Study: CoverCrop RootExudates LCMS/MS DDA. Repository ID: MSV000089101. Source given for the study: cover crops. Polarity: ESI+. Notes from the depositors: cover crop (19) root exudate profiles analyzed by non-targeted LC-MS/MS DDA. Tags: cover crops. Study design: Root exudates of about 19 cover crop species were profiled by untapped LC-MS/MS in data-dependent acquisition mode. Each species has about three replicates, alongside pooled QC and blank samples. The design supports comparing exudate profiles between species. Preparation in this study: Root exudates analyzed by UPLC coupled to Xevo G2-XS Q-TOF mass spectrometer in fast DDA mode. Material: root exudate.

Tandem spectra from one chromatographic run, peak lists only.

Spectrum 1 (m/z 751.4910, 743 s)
751.4966 999
729.4933 33
309.2128 27
146.1146 26
277.2016 26
624.2216 25
535.2759 23
740.4753 23
400.1477 22
664.4293 21
639.3605 21
562.3434 19
360.2647 19
596.8840 19
611.5121 19
546.2865 17
70.9615 16
141.0627 16
601.4514 16
117.0875 15
177.1155 15
367.0759 15

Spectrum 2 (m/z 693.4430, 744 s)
505.3466 999
181.1600 427
281.1889 396
212.1013 377
174.1229 314
83.0919 283
517.6039 258
335.2364 245
415.3545 239
505.3230 226
598.3539 207
662.2767 201

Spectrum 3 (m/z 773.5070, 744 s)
773.5053 999
535.1537 58
368.3303 51
328.1091 35
458.9938 33
760.3364 33
473.2124 31
329.0128 29
554.2212 29
353.2484 27
757.0165 26
573.2481 25
768.8478 25
196.0153 22
597.5248 22
329.2540 22
556.6367 22
583.2910 22
710.0702 21
745.3063 21
578.5294 20
683.2866 20

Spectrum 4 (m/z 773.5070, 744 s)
773.5138 999
117.0987 127
351.2065 111
701.3043 58
320.1944 42
743.3055 42
229.1148 37
632.8868 37
396.9694 35
273.1703 31
455.1066 31
703.4492 30
327.2087 29
453.1165 27
588.4141 27
692.8452 27
742.4741 27
427.2913 26
578.4323 26
680.2535 26
659.4167 25
180.8985 23

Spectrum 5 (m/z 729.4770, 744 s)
729.4832 999
539.3982 61
441.2548 43
701.4592 42
478.2586 36
559.2429 28
530.2880 27
688.5151 24
569.1406 21
64.9752 20
234.1925 20
417.9172 20
599.2332 20
667.2117 19
115.0625 17
200.1679 17
570.1880 17
175.1426 17
453.1154 17
446.1661 16
662.2173 16
110.0618 15

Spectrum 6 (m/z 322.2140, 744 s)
256.0338 999
277.1814 999
210.1265 899
91.0531 799
148.0592 719
121.0671 679
251.0712 659
305.1347 539
149.0829 519
225.1490 500
308.2375 500
265.0182 479
241.0497 459
282.2161 459
112.9870 419
236.1008 419
109.0988 399
177.1276 399
194.1216 399
209.1164 399
247.0488 399
258.0708 399

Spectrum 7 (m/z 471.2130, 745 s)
329.2513 999
356.0446 903
431.2339 889
197.1225 848
391.2862 848
471.2133 774
153.1338 616
133.0577 589
396.2997 589
431.3826 452
220.9605 424
389.9543 410
431.3566 342
453.2626 328
431.0898 301
112.9855 287
142.9364 287
232.1307 274
283.1078 274
403.2483 274
384.9759 260
295.1073 246

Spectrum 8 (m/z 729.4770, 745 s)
729.4819 999
254.1801 42
263.1821 34
537.1788 34
650.3502 30
701.4901 30
612.4296 28
711.5082 28
396.7711 27
405.2717 24
623.2181 22
698.3685 22
483.3741 21
613.2661 21
642.4553 21
247.1636 20
461.8453 20
221.0236 19
450.0799 19
677.2883 19
117.0959 18
713.9952 18

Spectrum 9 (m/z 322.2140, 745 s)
185.1243 999
221.1265 734
95.0891 460
266.1856 294
149.0946 264
205.1232 245
211.0779 245
282.0602 245
177.0843 235
247.1218 235
281.0882 235
281.1098 235
250.1715 215
81.0325 196
255.0819 196
307.0583 196
105.0731 186
287.2671 186
95.0452 176
109.0258 176
135.0710 176
136.1161 176

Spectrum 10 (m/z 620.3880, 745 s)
360.7834 999
258.2265 605
580.1622 507
221.1046 493
462.2801 464
117.0891 422
560.4461 422
541.2504 366
615.5744 366
457.1662 352
420.3642 338
556.2794 338
579.3839 324
589.3016 324
191.0996 310
538.9600 310
253.1490 296
429.1757 296
366.0986 281
395.3040 281
283.1829 267
311.1871 267

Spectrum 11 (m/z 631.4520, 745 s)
532.9512 999
489.0894 620
617.3603 465
433.2646 436
574.3157 436
529.4879 394
329.2101 380
225.0988 366
276.9695 366
543.4127 352
620.4318 338
432.2529 324
447.2957 310
235.0812 296
339.0884 296
424.3180 296
509.3915 296
558.9298 296
598.3826 296
152.1109 281
180.0708 281
297.0887 281

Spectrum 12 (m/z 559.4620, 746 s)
250.1792 999
251.1859 115
296.9915 23

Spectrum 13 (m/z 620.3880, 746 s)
620.3901 999
117.0894 296
353.9522 141
583.4331 139
294.1818 94
311.3178 89
391.3134 77
602.4813 74
154.0517 72
424.9155 72
477.1693 72
198.0989 67
255.0504 65
281.1510 62
59.0532 60
579.3224 60
613.1677 57
265.0077 55
288.1292 55
408.2114 55
585.4342 52
231.1520 50

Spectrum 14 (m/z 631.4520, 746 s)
631.4495 999
284.9916 113
230.1115 98
451.2458 98
177.1705 89
522.6764 89
590.9893 89
404.3153 86
553.0803 83
141.9091 77
150.0925 77
225.0624 74
428.1654 74
500.2843 74
411.1732 71
423.1367 71
583.2510 71
590.1545 68
600.2975 68
345.3389 65
489.4089 62
569.4687 62

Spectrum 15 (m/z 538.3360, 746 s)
413.0530 999
530.8183 914
247.0128 847
475.4170 728
137.0625 559
165.1047 525
328.0014 491
421.2867 423
395.7635 389
338.1516 372
123.1216 356
318.3036 339
481.3268 339
484.9570 339
502.3575 339
517.3345 339
248.1467 322
476.3188 322
503.4414 322
314.1187 305
327.2049 305
340.2612 305

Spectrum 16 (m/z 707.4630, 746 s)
707.4676 999
188.1475 27
404.2877 24
584.4982 19
607.2303 17
423.0337 14
703.9258 14
262.1430 12
616.3962 11
354.2838 11
531.2168 11
676.2238 11
374.1144 10
488.8978 10
222.0660 9
511.9163 9
679.3560 9
693.9122 9
694.2160 9
559.3633 9
598.3094 9
365.2820 8

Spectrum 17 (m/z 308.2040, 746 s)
308.2076 999
264.1789 756
98.9820 642
178.1375 557
91.0595 428
145.1073 371
170.0898 357
207.1228 343
100.0789 328
99.0811 300
148.1003 300
93.0351 286
279.0886 286
80.0187 257
153.0527 257
193.0527 257
196.1103 257
282.0467 257

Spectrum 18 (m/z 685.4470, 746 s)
655.2808 999
203.0399 673
245.0821 651
595.4037 630
585.9382 608
624.4904 543
404.2594 500
209.0613 478
261.2205 478
281.8500 478
351.1938 478
655.3491 478
495.0634 456
659.3630 456
207.1353 434
317.1497 434
424.9006 434
459.2552 434
545.0557 434
545.3270 434
644.1887 434
658.4501 434

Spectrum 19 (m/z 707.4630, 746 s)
707.4731 999
179.1077 16
545.0919 13
654.6040 13
663.1054 13
556.2433 11
520.4786 9
327.1917 9
393.2325 8
105.0710 8
309.2868 8
406.2764 8
646.5474 8
173.1171 7
317.2780 7
382.1569 7
235.1649 7
375.1914 7
387.2365 7
533.3621 7
647.0901 7
695.3940 7

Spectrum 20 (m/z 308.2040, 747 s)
292.2166 999
308.2055 677
161.0986 474
258.0899 393
306.2242 393
93.0676 373
263.1725 353
291.1564 323
291.1220 282
107.0575 272
127.0403 252
263.1818 252
171.1106 232
237.9972 232
207.1084 222
107.0467 212
196.1093 212
251.1654 202
302.3504 192
95.0838 182
158.0815 182
204.9191 182

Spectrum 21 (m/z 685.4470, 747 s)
573.0053 999
324.2134 905
173.1142 754
343.2192 584
539.4421 566
584.1934 528
326.9779 509
507.2116 490
567.7720 471
440.9515 452
533.4133 452
588.4093 415
494.2835 396
503.6640 377
523.3137 358
525.2955 358
658.3583 358
328.1827 339
616.2598 339
623.3640 339
624.2974 339
624.3212 339

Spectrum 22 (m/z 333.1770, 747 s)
252.1454 999
221.1268 951
95.0868 492
109.1031 381
88.9942 349
151.1393 333
315.2190 317
109.0671 285
111.0734 285
195.1087 285
249.1457 285
303.1965 285
319.2281 285
95.0822 251

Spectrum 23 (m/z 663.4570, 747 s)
663.4567 999
603.4500 86
377.1429 57
622.3566 46
144.0898 40
135.1239 39
458.3222 36
629.8538 35
249.9632 33
329.2859 33
417.3840 33
625.3320 32
359.2188 31
182.9997 30
200.1392 30
634.1402 28
645.5049 28
278.2051 26
505.2746 26
565.0823 26
642.0446 26
101.0623 24

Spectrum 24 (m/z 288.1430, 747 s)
258.1375 999
273.1592 699
257.1044 389
259.1393 381
256.1021 372
215.0954 364
240.0868 313
259.1292 313
258.1135 262
282.7680 237
172.1233 229
230.0996 212
176.1126 203
123.1186 195
248.2005 195
165.1156 186
216.1390 186
230.0843 186
286.1649 186
244.1130 178
245.1263 178
133.0664 169

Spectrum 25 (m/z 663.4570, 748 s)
663.4594 999
556.3079 178
377.1893 139
124.0843 125
523.4849 119
551.3346 116
231.8723 104
226.0894 98
239.1767 98
264.1875 92
645.3863 89
546.9070 77
555.2501 77
568.1154 77
215.1747 74
193.1278 71
243.1020 71
330.1549 71
538.9348 62
552.3268 59
608.3981 59
607.3665 56

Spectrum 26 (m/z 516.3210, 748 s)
219.1455 999
295.1473 670
396.7462 626
347.2302 615
327.2029 593
360.8054 505
471.3901 461
203.0715 439
401.9514 363
486.3249 330
157.0250 286
167.1441 286
495.3051 264
300.9574 231
457.3288 231
146.1546 220
247.0407 220
475.3210 220
495.8229 220
430.2682 209
469.2276 209
166.0703 198

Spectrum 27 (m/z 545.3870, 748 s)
208.1288 999
545.3848 332
208.1428 175
500.3075 135
309.2174 115
527.2574 95
382.1037 86
504.3526 86
165.1269 75
133.0921 72
423.2513 72
448.1498 69
484.3832 69
178.1303 63
345.0683 63
255.0415 60
177.1156 58
190.9863 58
376.1239 58
386.2735 55
499.0800 55
319.2522 52

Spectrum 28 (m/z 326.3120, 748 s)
256.2701 999
256.2577 627
285.0912 332
228.2430 201
326.3131 176
139.0944 136
87.0282 121
147.1196 121
257.2644 121
299.1286 116
91.0641 111
309.2025 111
71.0891 101
201.1276 101
256.2398 101
297.1566 101
165.0918 96
183.9787 96
310.1194 96
83.0856 91
187.0375 91
197.8906 91

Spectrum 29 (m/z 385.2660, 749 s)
81.0698 999
217.1080 759
368.3062 629
119.0902 518
187.1522 481
127.0624 463
367.3336 463
128.1072 444
368.2775 444
349.0387 426
245.1166 407
133.0974 389
256.8615 389
163.1465 370
240.9535 370
275.1638 370
216.1023 352
301.1703 352
311.1930 333

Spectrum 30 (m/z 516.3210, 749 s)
293.1612 999
384.2596 933
363.1473 689
97.0777 666
143.0749 622
364.1684 622
458.2179 622
487.2659 622
145.1077 599
483.8122 599
238.1561 555
373.1895 555
499.3785 533
417.2128 511
217.0839 466
477.0555 466
303.0757 444
404.2478 444
506.7751 444
119.0847 422
275.1937 422
470.4779 422

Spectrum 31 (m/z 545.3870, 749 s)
545.3899 999
208.1326 661
504.3009 218
514.2433 179
449.2390 132
500.2816 122
389.2956 104
363.1947 100
495.1821 100
388.2469 89
367.7936 86
489.2798 86
485.1613 82
209.1375 75
238.1101 72
245.1319 72
415.0807 72
501.3362 72
463.1796 68
227.2146 64
375.8204 64
384.1477 64

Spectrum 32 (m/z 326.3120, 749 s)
256.2656 999
256.2808 940
285.1002 512
243.1740 340
57.0375 331
227.0097 313
111.0316 304
99.0417 285
185.0829 269
191.0358 251
62.9862 233
102.0927 233
148.0835 233
186.1216 233
111.1192 224
138.0738 224
198.1203 224
175.1474 215
218.1146 215
283.1380 206
239.0836 197
298.3078 197

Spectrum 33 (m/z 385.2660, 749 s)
105.0719 999
175.1511 769
200.9851 659
285.1730 469
163.1477 460
236.0490 419
138.0748 390
256.2175 390
106.0757 380
153.0560 340
275.1536 340
127.0783 330
257.1153 330
236.1797 290
120.0148 270
354.1177 250
237.1125 240
81.0696 230
242.1084 230
283.1518 230
109.1028 220
220.1008 210

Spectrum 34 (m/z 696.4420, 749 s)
311.2962 999
696.4421 486
215.1428 136
636.4337 136
233.0651 90
313.2768 90
504.2510 90
273.1527 87
217.0191 84
174.1039 78
99.0795 75
312.3024 75
121.1059 72
270.1143 72
223.1426 69
506.2118 69
157.1199 63
328.2616 63
493.9802 63
657.9029 63
60.0558 60
131.0648 60

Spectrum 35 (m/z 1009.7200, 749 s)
789.3572 999
793.8893 790
992.3328 627
423.1873 581
1007.0338 558
437.8817 534
710.4230 534
979.3221 488
1002.8101 488
593.7661 465
631.8167 465
980.3413 465
830.9181 418

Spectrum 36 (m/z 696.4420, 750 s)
311.2971 999
622.3892 437
311.2885 436
101.0692 184
696.4363 163
261.1084 141
399.2712 141
520.2950 133
554.1668 133
666.4107 133
272.8441 128
434.3382 124
263.1611 120
339.3302 120
406.9912 111
678.6765 111
259.0955 103
397.2290 103
637.5869 103
59.0508 98
312.2960 98
571.2877 98

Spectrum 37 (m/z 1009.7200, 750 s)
1009.7053 999
343.1760 27
647.5421 23
349.2628 16
704.3253 16
591.9189 15
1007.2778 15
280.9533 14
639.0443 14
761.1328 14
439.1505 13
969.2648 13
160.0797 13
759.5031 13
936.1831 11
941.0057 11
558.1663 11
679.2265 11
753.8810 11
305.1316 10
848.9218 10
866.6467 10

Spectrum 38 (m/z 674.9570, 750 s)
81.0327 999
644.3401 928
611.9324 624
189.1514 517
117.0917 464
586.5038 464
451.3664 446
115.0745 428
151.0696 428
158.1075 428
407.3127 428
640.2805 428
258.1946 410
483.2065 410
484.3843 410
353.1815 393
517.9835 393
657.4200 393
674.9625 393
160.0753 375
224.1360 375
462.0913 375

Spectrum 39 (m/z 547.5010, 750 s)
210.1869 999
227.2123 391
211.1983 140
211.1915 50
530.4889 49
427.0773 46
531.5175 40
231.0960 37
465.3310 32
460.4196 31
227.2815 28
309.2878 28
425.3750 28
206.2536 27
227.2334 27
350.2663 27
412.8397 27
228.2201 26
346.2082 26
513.3533 26
123.1129 24
292.2647 24

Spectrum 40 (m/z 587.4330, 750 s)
561.3502 999
475.8276 955
530.4209 689
258.9517 666
151.0378 577
358.0487 555
522.2949 555
541.1860 533
184.9829 466
148.0773 444
219.1865 444
274.1045 444
516.2978 444
508.8540 422
326.2727 400
468.2898 400
503.3508 400
528.4026 400
571.5717 400

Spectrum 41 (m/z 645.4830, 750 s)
583.2808 999
101.0602 825
604.3113 825
520.3028 760
235.1196 738
612.3909 608
313.2434 586
500.2881 564
134.0835 521
450.2212 521
229.1979 500
634.3002 500
475.3156 478
504.3959 478
627.5186 478
628.3650 478
288.1299 456
326.1804 456
250.1698 434
308.1762 434
341.0923 434
409.9895 434

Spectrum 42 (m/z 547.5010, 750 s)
210.1870 999
530.4909 212
227.2130 164
211.1868 84
211.2018 77
168.0801 56
405.2498 51
258.8238 47
203.0574 45
400.2663 45
123.0822 41
209.2110 38
407.1048 36
408.1492 36
421.2294 36
501.3430 36
505.4018 35
529.4302 35
245.1147 33
276.1117 33
505.9657 33
266.1744 30

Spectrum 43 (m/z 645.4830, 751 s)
486.3380 999
525.3113 708
165.1310 687
586.5009 624
205.1340 583
561.4892 583
429.3064 520
252.0952 500
308.1671 458
389.2477 458
473.1896 458
137.1236 437
612.4036 437
390.1755 416
612.4193 416
262.2518 395
480.7897 395
226.0771 375
301.0768 375
341.3564 375

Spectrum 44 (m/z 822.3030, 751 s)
669.2322 999
699.2348 935
698.2392 777
698.2173 498
668.2223 467
760.2783 374
761.2733 347
730.2576 334
731.2667 189
668.2446 180
412.1173 178
700.2468 170
327.0883 154
442.1307 152
424.1315 134
411.1226 132
700.2759 102
760.2490 100
540.1698 92
443.1422 90
667.2061 90
284.0715 88

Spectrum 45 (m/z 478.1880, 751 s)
385.1563 999
384.1501 400
269.1087 286
386.1587 267
160.0760 216
256.0967 199
318.1642 94
287.1163 82
268.1035 65
242.0797 61
270.1167 59
129.0603 57
161.0834 51
385.1832 47
416.1799 46
417.1755 43
255.0879 42
273.0993 38
145.0515 37
130.0654 36
416.1613 35
369.1314 35

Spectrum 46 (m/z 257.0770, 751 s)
230.0932 999
255.0927 727
231.1065 444
167.0661 434
230.1037 394
128.0473 384
211.0487 373
117.0613 353
212.0553 343
201.1703 323
92.0562 252
240.1114 252
252.2547 252
186.1009 242
240.0863 242
241.0908 232
135.1145 212
251.7780 212
199.1701 202
217.0894 202
117.0527 192
145.1003 192

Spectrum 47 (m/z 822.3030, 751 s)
698.2316 999
699.2380 988
700.2313 386
669.2283 371
668.2286 346
730.2513 323
760.2728 263
667.2114 259
698.2586 215
456.1524 189
670.2310 189
442.1330 183
729.2534 176
731.2598 176
412.1261 149
539.1537 125
761.2838 116
700.2698 109
473.1453 95
413.1156 94
701.2649 83
411.1085 81

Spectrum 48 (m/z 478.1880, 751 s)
385.1570 999
384.1493 432
269.1092 264
160.0776 244
386.1603 199
256.1024 175
255.0935 87
416.1771 67
257.1094 62
130.0687 61
318.1619 61
156.0549 58
287.1127 57
416.1618 55
256.1150 49
417.1756 44
129.0597 39
387.1674 36
270.1153 35
447.2119 27
242.0788 26
367.1349 25

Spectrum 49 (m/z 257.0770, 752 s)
230.0987 999
179.0612 472
231.1031 361
230.0913 343
240.0916 335
255.0944 308
128.0459 302
211.0532 276
117.0559 256
229.0929 249
202.1186 236
217.0832 217
101.0438 197
189.0749 197
154.0748 177
242.0267 177
176.0913 151
211.0425 151
117.0508 151
242.0874 144
242.1002 144
116.0693 131

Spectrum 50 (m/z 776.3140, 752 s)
653.2543 999
652.2410 805
396.1485 496
654.2710 385
683.2902 344
683.2515 278
684.2570 267
410.1649 266
398.1640 230
685.2625 226
655.2819 208
409.1526 207
714.2910 188
397.1566 188
267.0972 180
408.1396 179
281.0989 171
426.1640 169
457.1766 165
408.1639 145
654.2519 135
268.1114 132

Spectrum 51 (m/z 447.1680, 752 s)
385.1517 999
384.1475 535
386.1639 522
385.1679 297
384.1654 231
370.1356 150
401.1716 135
255.1019 120
123.1173 105
256.0986 98
416.1644 84
243.1040 79
175.1427 70
257.0881 70
131.0623 65
237.1371 65
257.1002 65
429.1845 65
269.1133 61
270.1242 61
420.1194 61
383.1270 58

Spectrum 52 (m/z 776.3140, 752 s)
653.2558 999
684.2730 599
652.2537 479
396.1429 460
683.2776 453
267.0891 383
397.1618 286
395.1409 280
655.2772 252
409.1557 205
525.2138 193
776.3041 182
744.2864 176
398.1585 171
410.1647 171
457.1962 164
524.1893 140
427.1647 140
524.2119 134
746.3287 134
685.2765 133
440.1837 132

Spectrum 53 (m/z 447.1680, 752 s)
385.1574 999
384.1473 526
386.1636 315
370.1398 216
416.1767 166
269.1089 159
270.1149 146
407.2459 132
258.1235 97
323.1364 92
269.1002 88
407.3495 88
255.0872 87
243.0963 86
386.1429 80
185.0861 66
257.1048 64
369.1512 62
281.2191 60
415.2311 60
360.3142 58
256.1017 55

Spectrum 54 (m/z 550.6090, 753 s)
151.0651 999
296.2398 779
473.4252 711
355.7379 694
406.2529 627
510.2868 593
212.1046 440
463.3548 406
389.2586 390
533.3613 373
186.1014 356
397.1483 356

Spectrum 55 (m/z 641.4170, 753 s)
284.2852 999
482.4077 711
401.2167 615
458.0417 615
610.5203 595
483.8620 576
498.0722 519
160.0762 500
612.3794 480
177.1132 461
271.1526 442
283.2645 442
580.1622 442
624.4673 442
274.2510 423
574.3804 423
289.0916 404
79.0579 384
303.0330 384
365.1790 384
304.1139 365
359.2429 365

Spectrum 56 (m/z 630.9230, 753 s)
177.1287 999
157.1304 654
444.3126 583
293.1504 416
196.1136 404
471.2825 392
562.8232 369
133.0939 321
295.1917 309
614.4728 309
225.8832 297
260.1696 285
517.3264 285
205.2071 273
387.0445 273
515.3473 262
117.0933 250
432.2270 250
438.2269 250
600.4261 250
139.9189 238
350.2202 238

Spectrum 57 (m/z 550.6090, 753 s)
334.8094 999
407.2585 937
509.3654 937
476.2789 905
294.1865 812
301.1481 812
206.8923 749
100.1143 718
317.0618 687
460.1653 687
487.4186 687
352.2466 656
375.1980 656
447.1189 656
481.6814 656
504.1881 656
541.1312 656

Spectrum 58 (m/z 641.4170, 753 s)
117.0920 999
69.0760 824
450.0341 824
597.1912 650
539.6224 476
134.0981 428
149.1203 428
414.0871 428
233.1733 412
349.2568 412
157.1404 396
366.7512 396
262.1013 381
381.0855 381
558.2183 365

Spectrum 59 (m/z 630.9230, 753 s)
436.1117 999
564.3906 881
107.9623 440
421.2763 423
158.1320 390
398.9819 373
89.0595 356
117.0564 356
483.1808 356
569.3174 356
591.2701 356
604.3530 356
121.0564 339
218.1469 339
241.1432 339
244.8556 339
258.9799 339
296.9934 339
312.1774 339
486.2641 339
533.3138 339
546.3687 339

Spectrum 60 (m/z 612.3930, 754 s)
437.3538 999
123.0501 948
340.0238 922
356.0572 743
119.0824 692
321.2440 692
335.2139 666
516.3665 666
187.1023 641
566.3618 641
261.1049 615
565.0168 564
318.1819 538
89.0566 513
312.2988 513
343.9897 513
351.2298 513
393.0941 513
437.3229 513
463.3084 513
219.0599 487
374.3080 487
